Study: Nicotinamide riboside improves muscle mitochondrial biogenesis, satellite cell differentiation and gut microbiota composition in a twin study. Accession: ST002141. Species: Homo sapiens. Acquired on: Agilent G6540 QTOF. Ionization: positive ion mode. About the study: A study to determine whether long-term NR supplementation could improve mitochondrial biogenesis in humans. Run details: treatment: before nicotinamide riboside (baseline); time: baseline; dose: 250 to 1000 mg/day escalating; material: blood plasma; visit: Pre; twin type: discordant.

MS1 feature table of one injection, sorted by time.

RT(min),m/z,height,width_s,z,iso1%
10.49,309.228,9.0e2,18,-,-
10.49,237.234,5.7e2,16,-,-
10.49,565.565,4.8e2,14,-,-
10.49,152.098,4.2e2,17,-,-
10.49,150.127,3.9e2,8,-,-
10.50,168.123,1.7e3,15,-,-
10.50,239.149,9.2e2,24,-,-
10.50,340.352,4.7e2,7,-,-
10.51,279.160,6.6e2,41,-,-
10.52,139.050,6.3e2,4,-,-
10.52,218.983,4.9e2,14,-,-
10.52,182.137,4.7e2,9,-,-
10.54,104.070,7.3e2,13,-,-
10.54,196.152,4.9e2,5,-,-
10.55,111.056,7.3e2,7,-,-
10.55,229.199,6.9e2,6,-,-
10.57,237.232,7.0e2,10,-,-
10.57,123.055,5.3e2,9,-,-
10.57,422.330,5.1e2,5,-,-
10.57,325.200,4.4e2,6,-,-
10.58,227.174,5.0e2,7,-,-
10.58,124.039,3.9e2,10,-,-
10.59,393.289,4.9e2,12,-,-
10.59,369.384,4.4e2,13,-,-
10.60,281.195,6.3e2,19,-,-
10.60,428.337,5.2e2,18,-,-
10.60,316.321,5.1e2,8,-,-
10.60,238.168,4.5e2,7,-,-
10.60,155.084,4.0e2,8,-,-
10.60,272.234,3.8e2,3,-,-
10.61,383.399,2.2e3,71,-,-
10.61,251.186,1.3e3,11,-,-
10.62,152.118,1.4e3,31,-,-
10.62,222.113,1.2e3,21,-,-
10.62,358.367,5.3e2,6,-,-
10.63,237.170,1.7e3,10,-,-
10.63,468.389,5.4e2,4,-,-
10.63,325.203,5.1e2,6,-,-
10.63,125.071,4.3e2,9,-,-
10.64,295.212,1.1e3,23,-,-
10.64,178.107,6.3e2,4,-,-
10.64,336.325,6.2e2,11,-,-
10.64,340.350,4.9e2,6,-,-
10.65,223.154,1.2e3,23,-,-
10.65,150.112,8.3e2,17,-,-
10.65,243.288,5.5e2,7,-,-
10.65,294.208,4.3e2,7,-,-
10.65,103.050,4.1e2,27,-,-
10.66,195.185,6.7e2,7,-,-
10.66,256.175,6.6e2,19,-,-
10.66,240.182,5.6e2,6,-,-
10.66,226.161,5.6e2,6,-,-
10.66,556.446,4.9e2,4,-,-
10.66,89.060,4.8e2,10,-,-
10.66,395.167,4.5e2,7,-,-
10.67,209.139,8.0e2,12,-,-
10.67,243.135,4.7e2,7,-,-
10.68,193.143,1.1e3,53,-,-
10.68,199.131,6.4e2,6,-,-
10.68,129.102,6.2e2,6,-,-
10.68,563.464,6.1e2,4,-,-
10.68,694.497,6.0e2,5,-,-
10.68,143.118,4.2e2,9,-,-
10.68,238.172,4.0e2,5,-,-
10.68,153.102,4.0e2,8,-,-
10.69,708.511,2.1e3,5,1,46
10.69,707.491,1.2e3,4,-,-
10.69,114.090,4.5e2,16,-,-
10.70,522.598,6.7e2,9,1,42
10.70,226.178,5.6e2,4,-,-
10.70,312.238,5.2e2,13,-,-
10.70,754.620,4.2e2,6,-,-
10.71,439.379,4.6e2,6,-,-
10.72,565.567,2.3e3,6,1,53
10.72,179.128,6.8e2,28,-,-
10.72,782.649,5.4e2,7,-,-
10.73,742.622,4.8e2,6,-,-
10.73,780.634,4.7e2,9,-,-
10.73,728.607,4.4e2,5,-,-
10.74,226.181,4.2e2,5,-,-
10.75,593.596,6.8e2,5,-,-
10.75,550.627,4.2e2,6,-,-
10.78,227.174,6.6e2,10,-,-
10.78,172.956,5.6e2,18,-,-
10.78,536.577,4.5e2,4,-,-
10.78,812.695,4.1e2,7,-,-
10.80,112.039,6.8e2,9,-,-
10.80,527.436,6.4e2,9,-,-
10.81,615.482,4.0e2,6,-,-
10.82,235.000,5.6e2,10,-,-
10.82,123.084,4.6e2,2,-,-
10.82,124.039,4.4e2,19,-,-
10.83,237.169,6.5e2,7,-,-
10.83,148.110,4.8e2,12,-,-
10.84,700.626,9.1e2,9,-,-
10.85,123.056,4.6e2,8,-,-
10.85,131.930,4.1e2,6,-,-
10.86,211.089,5.1e2,4,-,-
10.86,836.768,3.9e2,4,-,-
10.87,848.768,6.7e2,9,-,-
10.87,683.601,5.4e2,9,-,-
10.88,794.722,5.6e2,6,-,-
10.88,834.752,4.6e2,5,-,-
10.88,214.181,4.5e2,16,-,-
10.89,822.753,5.7e2,10,1,62
10.89,810.748,4.5e2,7,-,-
10.90,902.814,6.2e2,7,-,-
10.90,846.749,3.8e2,5,-,-
10.91,378.320,6.3e2,5,-,-
10.91,876.797,4.1e2,13,1,80
10.92,137.071,6.5e2,5,-,-
10.92,279.160,4.8e2,12,-,-
10.93,903.820,4.4e2,9,-,-
10.93,243.204,3.8e2,4,-,-
10.94,251.184,5.3e2,11,-,-
10.94,272.258,4.0e2,4,-,-
10.94,294.205,3.9e2,6,-,-
10.96,223.989,5.5e2,10,-,-
10.96,498.404,4.6e2,5,-,-
10.97,572.462,4.7e2,5,-,-
10.97,601.471,4.2e2,15,-,-
10.98,688.515,5.2e2,11,-,-
10.98,200.165,5.1e2,7,-,-
10.98,659.511,4.8e2,15,-,-
10.98,319.284,4.4e2,12,-,-
10.98,367.375,4.3e2,6,-,-
10.98,620.374,4.2e2,7,-,-
10.99,283.174,6.0e2,20,-,-
10.99,277.196,4.5e2,8,-,-
10.99,349.293,4.0e2,9,-,-
11.00,123.093,6.2e2,6,-,-
11.00,924.012,5.0e2,20,-,-
11.00,297.244,4.2e2,9,-,-
11.00,119.088,3.9e2,5,-,-
11.00,172.133,3.9e2,8,-,-
11.01,606.389,6.7e2,23,-,-
11.01,344.229,4.8e2,4,-,-
11.02,363.311,8.4e2,19,-,-
11.02,306.277,4.6e2,18,-,-
11.02,149.023,4.5e2,10,-,-
11.03,213.146,6.7e2,9,-,-
11.03,334.307,6.0e2,11,-,-
11.03,230.175,5.7e2,20,-,-
11.04,111.055,5.8e2,4,-,-
11.04,256.173,5.2e2,6,-,-
11.04,300.201,4.8e2,5,-,-
11.04,392.342,4.0e2,4,-,-
11.04,290.283,3.8e2,4,-,-
11.05,309.299,6.2e2,6,-,-
11.05,211.170,4.2e2,5,-,-
11.05,388.251,3.9e2,2,-,-
11.06,605.387,1.9e3,24,-,-
11.06,566.569,6.3e2,12,-,-
11.06,381.339,6.0e2,8,-,-
11.06,256.226,5.4e2,5,-,-
11.06,542.428,4.9e2,9,-,-
11.06,356.314,4.5e2,15,-,-
11.06,466.375,3.9e2,5,-,-
11.07,227.172,1.0e3,7,-,-
11.07,251.154,5.1e2,12,-,-
11.07,394.168,3.9e2,5,-,-
11.10,243.207,9.6e2,16,-,-
11.10,283.281,4.8e2,14,-,-
11.10,498.403,4.5e2,10,-,-
11.10,269.212,3.9e2,5,-,-
11.11,672.528,6.6e2,31,-,-
11.12,225.123,4.2e2,8,-,-
11.12,311.185,3.9e2,3,-,-
11.13,422.347,7.0e2,7,-,-
11.13,484.410,6.9e2,5,-,-
11.13,541.450,6.4e2,13,-,-
11.13,367.376,5.1e2,12,-,-
11.13,318.316,4.4e2,7,-,-
11.14,112.039,6.3e2,4,-,-
11.14,193.146,5.3e2,5,-,-
11.15,124.039,5.4e2,7,-,-
11.16,378.326,1.0e3,18,-,-
11.16,279.159,6.8e2,12,-,-
11.16,688.515,4.8e2,11,-,-
11.16,440.367,4.6e2,5,-,-
11.16,300.292,4.3e2,7,-,-
11.16,133.079,3.9e2,6,-,-
11.17,409.369,9.5e2,17,-,-
11.17,319.286,7.1e2,18,-,-
11.17,213.142,6.8e2,6,-,-
11.17,224.131,5.7e2,2,-,-
11.17,386.249,3.9e2,4,-,-
11.18,234.098,7.3e2,10,-,-
11.18,372.347,5.5e2,21,-,-
11.18,169.086,4.4e2,20,-,-
11.18,223.215,4.4e2,4,-,-
11.19,341.361,5.0e2,9,-,-
11.19,208.170,4.8e2,16,-,-
11.19,311.189,4.1e2,5,-,-
11.20,300.203,6.8e2,9,-,-
11.20,149.023,5.0e2,8,-,-
11.20,344.231,3.9e2,5,-,-
11.21,454.378,5.6e2,10,-,-
11.21,258.206,4.5e2,6,-,-
11.22,218.076,8.4e2,15,-,-
11.22,256.264,8.0e2,14,-,-
11.22,354.333,5.0e2,5,-,-
11.22,255.207,4.7e2,4,-,-
11.23,227.174,1.7e3,21,-,-
11.23,294.207,4.2e2,7,-,-
11.23,167.154,3.8e2,13,-,-
11.24,277.198,6.7e2,11,-,-
11.24,216.195,5.2e2,25,-,-
11.24,760.581,5.0e2,10,-,-
11.24,224.128,5.0e2,7,-,-
11.24,629.502,4.5e2,5,-,-
11.25,484.399,4.9e2,10,-,-
11.25,172.133,4.7e2,12,-,-
11.25,349.296,4.5e2,4,-,-
11.26,111.055,6.2e2,10,-,-
11.26,352.321,5.7e2,30,-,-
11.26,716.550,4.5e2,9,-,-
11.27,165.113,4.0e2,6,-,-
11.28,226.179,1.7e3,32,-,-
11.28,230.177,4.2e2,6,-,-
11.28,437.371,3.8e2,14,-,-
11.29,213.123,4.8e2,5,-,-
11.29,131.082,4.5e2,8,-,-
11.30,122.054,1.3e3,23,-,-
11.30,354.337,6.1e2,20,-,-
11.30,410.351,5.6e2,16,-,-
11.30,116.071,4.7e2,10,-,-
11.30,746.561,4.1e2,34,-,-
11.31,227.170,1.4e3,7,-,-
11.31,358.093,1.1e3,27,-,-
11.31,235.133,5.1e2,15,-,-
11.31,396.328,5.0e2,7,-,-
11.33,195.185,9.0e2,12,-,-
11.33,601.470,7.4e2,20,-,-
11.33,152.118,7.3e2,23,-,-
11.33,758.569,6.7e2,12,-,-
11.33,164.143,6.3e2,12,-,-
11.33,300.204,5.9e2,7,-,-
11.33,366.321,5.5e2,4,-,-
11.33,298.048,4.9e2,8,-,-
11.33,211.088,3.7e2,13,-,-
11.34,136.050,8.9e2,18,-,-
11.34,243.138,5.7e2,5,-,-
11.34,703.536,4.1e2,34,-,-
11.34,183.102,3.8e2,9,-,-
11.35,234.097,7.0e2,4,-,-
11.35,283.178,6.0e2,5,-,-
11.35,226.124,4.8e2,2,-,-
11.35,498.403,4.1e2,4,-,-
11.36,385.350,9.1e2,39,-,-
11.36,256.174,7.5e2,7,-,-
11.36,227.214,3.8e2,5,-,-
11.37,351.329,1.2e3,10,-,-
11.37,125.091,8.4e2,5,-,-
11.37,272.258,5.5e2,26,-,-
11.37,484.408,4.6e2,6,-,-
11.37,172.098,4.2e2,6,-,-
11.38,392.289,5.9e2,23,-,-
11.38,244.224,5.6e2,5,-,-
11.38,211.171,4.7e2,10,-,-
11.38,306.282,4.5e2,6,-,-
11.38,294.205,3.9e2,5,-,-
11.39,243.135,8.9e2,12,-,-
11.39,213.140,7.3e2,4,-,-
11.39,440.381,6.2e2,9,-,-
11.39,144.138,3.8e2,4,-,-
11.40,528.433,6.2e2,10,-,-
11.40,181.170,5.1e2,15,-,-
11.40,388.255,4.9e2,22,-,-
11.40,242.219,4.7e2,10,-,-
11.40,142.122,4.2e2,7,-,-
11.40,300.290,3.9e2,6,-,-
11.41,702.535,7.9e2,32,-,-
11.41,760.578,4.8e2,21,-,-
11.41,356.077,4.5e2,9,-,-
11.41,566.569,4.3e2,13,-,-
11.41,196.126,4.1e2,12,-,-
11.42,454.372,8.3e2,8,1,36
11.42,209.164,6.9e2,15,-,-
11.42,171.101,5.5e2,4,-,-
11.42,379.329,5.1e2,6,-,-
11.42,369.347,5.1e2,35,-,-
11.42,167.154,4.7e2,12,-,-
11.42,209.198,4.1e2,6,-,-
11.42,438.337,3.8e2,6,-,-
11.43,122.080,1.4e3,4,-,-
11.43,224.131,7.6e2,9,-,-
11.43,169.087,6.2e2,11,-,-
11.43,133.079,5.5e2,14,-,-
11.43,466.371,5.3e2,14,-,-
11.43,782.570,5.0e2,21,-,-
11.43,155.117,4.7e2,4,-,-
11.43,241.172,4.3e2,5,-,-
11.44,325.201,6.5e2,14,-,-
11.44,344.228,6.2e2,13,-,-
11.44,319.282,4.3e2,4,-,-
11.44,169.131,4.2e2,4,-,-
11.44,147.056,4.1e2,7,-,-
11.45,309.295,7.1e2,6,-,-
11.46,245.195,1.1e3,11,-,-
11.46,200.162,5.6e2,5,-,-
11.46,498.398,5.5e2,6,-,-
11.46,306.277,5.3e2,6,-,-
11.46,356.318,4.5e2,4,-,-
11.46,204.066,4.4e2,10,-,-
11.46,214.253,3.8e2,5,-,-
11.47,289.292,7.8e2,20,-,-
11.47,429.341,7.6e2,27,-,-
11.47,406.201,5.9e2,7,-,-
11.47,198.185,5.3e2,6,-,-
11.47,112.039,4.8e2,6,-,-
11.48,337.326,8.2e2,18,-,-
11.48,251.183,7.4e2,5,-,-
11.48,199.179,6.3e2,21,-,-
11.48,290.284,6.0e2,24,-,-
11.48,437.372,4.3e2,11,-,-
11.50,255.205,5.8e2,4,-,-
11.50,313.329,5.6e2,18,-,-
11.50,200.199,4.3e2,4,-,-
11.50,258.207,3.8e2,3,-,-
11.51,372.274,8.8e2,36,-,-
11.51,213.145,7.4e2,13,-,-
11.51,145.076,6.2e2,8,-,-
11.51,267.172,5.7e2,5,-,-
11.51,498.422,5.0e2,7,-,-
11.51,235.132,4.0e2,10,-,-
11.51,181.172,3.9e2,5,-,-
11.51,379.323,3.8e2,6,-,-
11.52,364.307,6.3e2,8,-,-
11.52,688.516,6.1e2,9,-,-
11.52,645.496,5.6e2,23,-,-
11.52,268.227,5.0e2,12,-,-
11.53,322.285,9.9e2,43,-,-
11.53,92.933,5.9e2,11,-,-
11.53,344.230,4.6e2,7,-,-
11.54,316.319,5.9e2,6,-,-
11.54,288.253,5.0e2,22,-,-
11.54,453.349,5.0e2,7,-,-
11.55,245.194,5.9e2,11,-,-
11.55,352.324,5.7e2,6,-,-
11.55,272.255,4.5e2,6,-,-
11.55,586.454,3.8e2,6,-,-
11.56,214.180,1.2e3,8,-,-
11.56,410.350,6.5e2,6,-,-
11.56,440.356,4.7e2,9,-,-
11.56,426.368,4.3e2,11,-,-
11.56,300.289,4.2e2,6,-,-
11.56,116.070,4.1e2,10,-,-
11.56,498.401,4.0e2,5,-,-
11.57,227.174,1.9e3,26,-,-
11.57,199.127,9.2e2,15,-,-
11.57,111.055,5.9e2,13,-,-
11.57,256.176,5.8e2,9,-,-
11.57,528.433,4.5e2,8,-,-
11.57,566.566,4.3e2,6,-,-
11.57,356.075,4.1e2,32,-,-
11.58,213.142,7.4e2,9,-,-
11.58,110.060,6.6e2,7,-,-
11.58,133.076,5.9e2,15,-,-
11.58,228.231,5.6e2,12,-,-
11.58,372.349,5.1e2,7,-,-
11.58,171.150,4.8e2,7,-,-
11.58,89.060,4.6e2,9,-,-
11.59,585.477,7.7e2,9,-,-
11.60,277.199,9.2e2,48,-,-
11.60,223.988,5.9e2,7,-,-
11.60,136.075,5.0e2,8,-,-
11.60,542.426,4.1e2,5,-,-
11.61,394.165,9.8e2,15,-,-
11.61,181.169,6.7e2,21,-,-
11.61,243.209,6.2e2,4,-,-
11.61,454.376,6.1e2,4,-,-
11.61,213.196,5.6e2,28,-,-
11.61,199.179,4.7e2,27,-,-
11.62,272.259,6.2e2,13,-,-
11.62,156.139,4.1e2,12,-,-
11.63,347.316,6.5e2,21,-,-
11.63,200.165,6.1e2,27,-,-
11.63,174.127,4.5e2,6,-,-
11.64,378.325,1.1e3,52,-,-
11.64,125.090,1.1e3,9,-,-
11.64,147.056,3.8e2,9,-,-
11.65,343.297,6.2e2,14,-,-
11.65,396.356,5.0e2,10,-,-
11.65,280.237,4.8e2,28,-,-
11.66,239.082,1.1e3,20,-,-
11.66,337.324,7.7e2,13,-,-
11.66,157.134,7.7e2,6,-,-
11.66,211.143,5.3e2,4,-,-
11.66,394.317,5.1e2,7,-,-
11.66,258.208,4.1e2,6,-,-
11.66,341.356,3.9e2,14,-,-
11.66,786.204,3.8e2,24,-,-
11.67,363.310,1.0e3,27,-,-
11.67,229.200,8.5e2,7,-,-
11.67,213.194,6.5e2,7,-,-
11.67,210.151,5.8e2,5,-,-
11.68,422.347,4.6e2,7,-,-
11.68,294.205,4.4e2,6,-,-
11.68,164.144,4.3e2,14,-,-
